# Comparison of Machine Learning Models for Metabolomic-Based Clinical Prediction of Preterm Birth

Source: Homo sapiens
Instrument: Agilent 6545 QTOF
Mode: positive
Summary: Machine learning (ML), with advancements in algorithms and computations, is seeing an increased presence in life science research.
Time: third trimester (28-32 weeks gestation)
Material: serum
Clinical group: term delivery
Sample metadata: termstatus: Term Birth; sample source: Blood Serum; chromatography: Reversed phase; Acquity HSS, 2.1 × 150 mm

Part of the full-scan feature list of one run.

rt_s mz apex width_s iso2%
575 622.389 5.4e2 11 -
576 291.646 9.5e2 4 -
577 347.160 1.3e3 4 -
577 461.791 9.8e2 12 -
577 359.238 4.5e2 3 -
577 305.208 4.4e2 18 -
578 485.309 4.9e2 5 -
578 481.275 4.7e2 2 -
578 347.179 4.4e2 3 -
578 313.096 1.1e3 4 -
578 252.127 5.3e2 4 -
578 335.217 5.1e2 4 -
578 285.101 4.7e2 4 -
578 211.100 4.4e2 3 -
578 439.235 4.2e2 2 -
578 250.179 6.3e2 11 -
578 367.208 4.0e2 2 -
579 453.244 2.4e3 3 -
579 258.623 8.8e2 4 -
579 311.125 6.2e2 4 -
579 500.273 9.1e2 4 -
579 284.330 7.6e2 12 -
579 439.778 9.1e2 11 -
579 271.137 4.5e2 6 -
580 600.375 6.1e2 12 -
580 270.623 5.0e2 3 -
580 335.161 3.9e2 3 -
580 439.276 2.0e3 12 -
580 502.291 1.9e3 4 -
580 524.273 6.4e2 3 -
581 577.390 2.1e3 10 -
581 436.798 4.9e2 12 -
581 578.362 7.8e2 13 -
582 294.205 9.0e2 4 -
582 607.400 5.0e2 4 -
583 303.646 6.1e2 4 -
583 568.337 2.0e3 4 -
583 287.129 1.1e3 6 -
583 548.298 4.5e2 3 -
583 269.171 4.4e2 4 -
583 281.643 4.1e2 3 -
583 288.632 2.3e3 6 -
583 590.320 1.5e3 3 -
583 801.986 4.5e2 2 -
584 539.312 2.4e3 3 -
584 627.297 2.0e3 4 -
584 610.307 1.7e3 4 -
584 287.632 1.0e3 5 -
584 289.631 9.3e2 6 -
584 811.536 6.9e2 11 -
584 271.657 5.2e2 5 -
584 341.207 5.0e2 6 -
584 201.204 4.9e2 3 -
584 642.244 4.6e2 4 -
584 558.291 3.9e2 3 -
584 140.068 2.6e3 6 -
584 604.290 1.1e3 5 -
584 621.280 9.1e2 6 -
584 619.255 5.9e2 6 -
584 550.302 4.2e2 3 -
584 551.311 1.0e3 3 -
584 289.135 8.4e2 6 -
584 563.375 7.3e2 4 -
585 347.181 1.1e3 4 -
585 519.348 1.5e3 3 -
585 556.349 1.1e3 13 -
585 417.263 1.9e3 13 -
586 379.171 5.3e2 4 -
586 300.633 5.2e2 4 -
586 475.322 2.0e3 3 -
586 417.764 7.1e2 15 -
586 553.872 4.1e2 8 -
587 219.195 1.2e3 4 -
587 236.221 6.4e2 3 -
587 314.340 6.3e2 7 -
588 307.166 2.2e3 4 -
588 556.850 7.1e2 15 -
588 411.270 1.8e3 3 -
588 414.785 4.1e2 12 -
588 363.176 6.1e2 4 -
589 533.364 1.7e3 9 -
589 395.751 7.1e2 11 -
589 454.291 7.5e2 4 -
589 149.023 5.1e2 4 -
590 202.590 1.2e3 3 -
590 223.104 3.9e2 3 -
591 534.336 1.6e3 12 -
591 767.510 1.0e3 11 -
591 391.163 7.1e2 3 -
591 307.187 5.1e2 5 -
591 214.917 3.8e2 12 -
591 531.858 4.5e2 11 -
591 311.197 7.7e2 4 -
591 232.167 5.6e2 7 -
592 395.250 1.5e3 11 -
592 372.346 5.9e2 6 -
592 263.197 4.8e2 5 -
592 379.207 4.3e2 5 -
592 111.020 5.5e2 46 -
592 138.980 3.8e2 31 -
594 271.188 1.3e3 4 -
594 339.213 1.2e3 3 -
594 251.125 4.8e2 5 -
594 597.280 3.8e2 3 -
594 509.845 5.8e2 12 -
594 580.290 4.6e2 4 -
595 512.323 1.9e3 13 -
595 268.148 1.3e3 5 -
595 434.224 5.2e2 3 -
595 373.236 5.4e2 13 -
595 297.145 5.2e2 6 -
596 512.824 9.2e2 13 -
596 365.191 3.8e2 3 -
597 723.484 1.6e3 10 -
597 315.194 6.8e2 4 -
597 489.338 1.4e3 8 -
597 310.156 5.7e2 4 -
597 194.593 5.4e2 4 -
597 629.898 4.4e2 11 -
598 215.107 6.5e2 4 -
598 325.199 2.6e3 3 -
598 724.487 5.9e2 11 -
598 206.101 5.6e2 3 -
598 393.157 5.3e2 4 -
598 370.257 7.6e2 3 -
598 299.161 6.0e2 4 -
598 629.396 5.4e2 12 -
599 331.187 1.4e3 7 -
599 185.588 1.0e3 4 -
599 546.353 6.5e2 5 -
599 161.096 6.1e2 4 -
599 487.832 5.8e2 12 -
599 326.202 4.3e2 4 -
599 184.003 3.8e2 11 -
600 491.312 4.0e2 12 -
600 490.310 2.2e3 12 -
602 476.273 1.8e3 4 -
602 246.623 1.4e3 4 -
602 539.317 8.7e2 8 -
602 488.333 3.9e2 5 -
602 313.233 6.5e2 11 -
602 327.192 4.5e2 5 -
603 680.462 6.2e2 11 -
603 269.208 1.2e3 9 -
603 607.885 5.0e2 14 -
603 235.167 4.1e2 4 -
603 257.150 4.0e2 3 -
604 679.458 1.8e3 9 -
604 329.207 1.1e3 5 -
604 429.142 7.0e2 4 -
604 263.198 4.0e2 5 -
604 468.297 2.3e3 13 -
604 279.194 6.7e2 4 -
605 607.383 6.9e2 14 -
605 465.819 6.1e2 13 -
605 343.222 5.0e2 3 -
606 140.068 2.1e3 8 -
606 318.116 4.3e2 6 -
606 467.260 1.5e3 6 -
607 296.145 9.5e2 5 -
607 808.475 6.8e2 3 -
607 618.245 6.7e2 6 -
607 526.302 6.1e2 6 -
607 280.171 5.2e2 6 -
607 765.986 2.1e3 3 -
607 580.290 1.5e3 7 -
607 597.280 1.2e3 7 -
607 295.643 9.2e2 7 -
607 277.631 5.0e2 6 -
607 535.291 4.7e2 3 -
607 991.670 2.2e3 3 -
607 524.298 1.1e3 5 -
607 534.292 7.5e2 4 -
607 214.216 6.6e2 4 -
607 522.795 6.2e2 4 -
608 276.633 1.0e3 6 -
608 762.977 7.1e2 3 -
608 595.255 6.4e2 6 -
608 269.643 5.6e2 7 -
608 313.669 4.7e2 8 -
608 445.312 4.1e2 8 -
608 309.622 4.0e2 6 -
608 298.144 1.3e3 7 -
608 356.525 4.5e2 4 -
608 598.271 4.1e2 6 -
608 307.166 4.0e2 3 -
608 526.803 3.9e2 3 -
608 459.246 3.8e2 2 -
608 654.294 5.4e2 5 -
608 540.315 5.1e2 4 -
609 309.182 2.4e3 4 -
609 298.177 1.9e3 4 -
609 98.984 1.5e3 4 -
609 292.654 1.0e3 7 -
610 312.229 8.0e2 4 -
610 585.370 1.0e3 13 -
611 443.806 5.9e2 9 -
611 605.327 4.6e2 2 -
611 446.284 2.4e3 11 -
611 635.432 1.5e3 9 -
